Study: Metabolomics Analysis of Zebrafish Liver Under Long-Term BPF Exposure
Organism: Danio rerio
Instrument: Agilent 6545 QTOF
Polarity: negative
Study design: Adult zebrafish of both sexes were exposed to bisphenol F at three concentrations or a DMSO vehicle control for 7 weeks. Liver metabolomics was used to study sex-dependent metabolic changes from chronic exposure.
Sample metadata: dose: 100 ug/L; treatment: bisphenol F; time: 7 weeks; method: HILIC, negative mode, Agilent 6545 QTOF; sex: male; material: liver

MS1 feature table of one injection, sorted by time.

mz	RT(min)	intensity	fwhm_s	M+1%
203.0	1.92	3.7e2	6	-
554.4	1.97	2.8e2	5	-
238.1	2.02	2.5e2	10	-
339.2	2.08	2.4e2	4	-
539.3	2.10	2.9e2	5	-
420.1	2.15	3.6e2	11	-
171.1	2.17	2.7e2	18	-
73.0	2.22	3.2e2	6	-
123.9	2.27	3.3e2	31	-
154.9	2.30	3.8e2	14	-
339.2	2.30	2.9e2	10	-
89.0	2.32	3.1e2	11	-
256.2	2.33	3.6e2	14	-
150.0	2.33	3.1e2	13	-
284.3	2.43	3.4e2	38	-
171.1	2.45	2.8e2	8	-
357.1	2.46	2.8e2	8	-
191.0	2.63	3.1e2	5	-
256.2	2.66	3.4e2	24	-
85.0	2.68	2.7e2	12	-
171.1	2.83	2.8e2	12	-
284.3	2.85	3.4e2	20	-
448.0	2.85	3.2e2	7	-
297.2	2.95	3.7e2	50	-
256.2	2.98	2.9e2	10	-
88.0	3.01	2.8e2	10	-
254.1	3.03	3.2e2	7	-
256.2	3.03	3.1e2	28	-
150.0	3.06	3.5e2	38	-
123.9	3.06	3.3e2	42	-
377.1	3.06	3.2e2	16	-
171.1	3.18	2.8e2	13	-
281.0	3.23	3.7e2	18	-
85.0	3.23	3.3e2	12	-
351.0	3.28	3.4e2	24	-
284.3	3.28	2.7e2	22	-
396.1	3.31	3.4e2	8	-
196.0	3.34	3.2e2	6	-
369.1	3.36	3.0e2	20	-
123.9	3.36	2.9e2	11	-
258.9	3.44	3.8e2	8	-
103.0	3.44	2.6e2	10	-
85.0	3.46	2.9e2	6	-
403.9	3.49	2.9e2	14	-
171.1	3.49	2.8e2	15	-
190.0	3.51	3.2e2	7	-
150.0	3.53	2.7e2	8	-
336.9	3.59	3.8e2	24	-
149.0	3.59	2.9e2	26	-
272.9	3.63	3.0e2	11	-
85.0	3.69	3.1e2	9	-
154.9	3.77	3.3e2	11	-
966.0	3.79	3.0e2	26	-
71.0	3.86	3.7e2	17	-
184.1	3.86	2.8e2	10	-
560.9	3.87	3.6e2	172	-
115.1	3.87	3.6e2	34	-
105.9	3.87	2.4e2	8	-
361.1	3.97	3.6e2	8	-
256.1	4.01	3.6e2	18	-
87.0	4.01	3.0e2	14	-
707.3	4.02	3.7e2	5	-
584.3	4.14	3.1e2	5	-
123.9	4.16	3.4e2	23	-
143.1	4.19	3.6e2	17	-
141.0	4.21	2.8e2	23	-
254.0	4.32	2.8e2	9	-
501.7	4.34	3.5e2	4	-
311.2	4.35	3.0e2	4	-
151.0	4.45	3.0e2	5	-
182.1	4.49	3.7e2	7	-
139.1	4.49	3.1e2	5	-
174.0	4.50	3.3e2	4	-
242.1	4.50	2.8e2	4	-
87.0	4.55	2.7e2	4	-
115.0	4.60	3.5e2	13	-
75.0	4.64	3.3e2	15	-
87.0	4.64	3.2e2	8	-
111.0	4.77	3.0e2	11	-
136.0	4.77	2.7e2	7	-
157.1	4.80	3.6e2	10	-
211.9	4.82	2.9e2	5	-
258.9	4.84	3.4e2	5	-
75.0	4.95	2.7e2	10	-
157.1	4.97	3.4e2	9	-
140.1	5.00	3.5e2	45	-
143.1	5.00	3.3e2	9	-
92.0	5.00	3.3e2	8	-
237.1	5.02	3.5e2	29	-
85.0	5.02	3.3e2	14	-
115.1	5.03	3.7e2	9	-
169.1	5.03	3.6e2	27	-
560.9	5.03	3.5e2	48	-
229.1	5.05	2.6e2	9	-
88.0	5.08	3.8e2	6	-
215.1	5.10	3.6e2	25	-
361.0	5.13	3.5e2	7	-
175.0	5.15	3.8e2	13	-
250.1	5.25	3.2e2	5	-
317.0	5.28	2.4e2	5	-
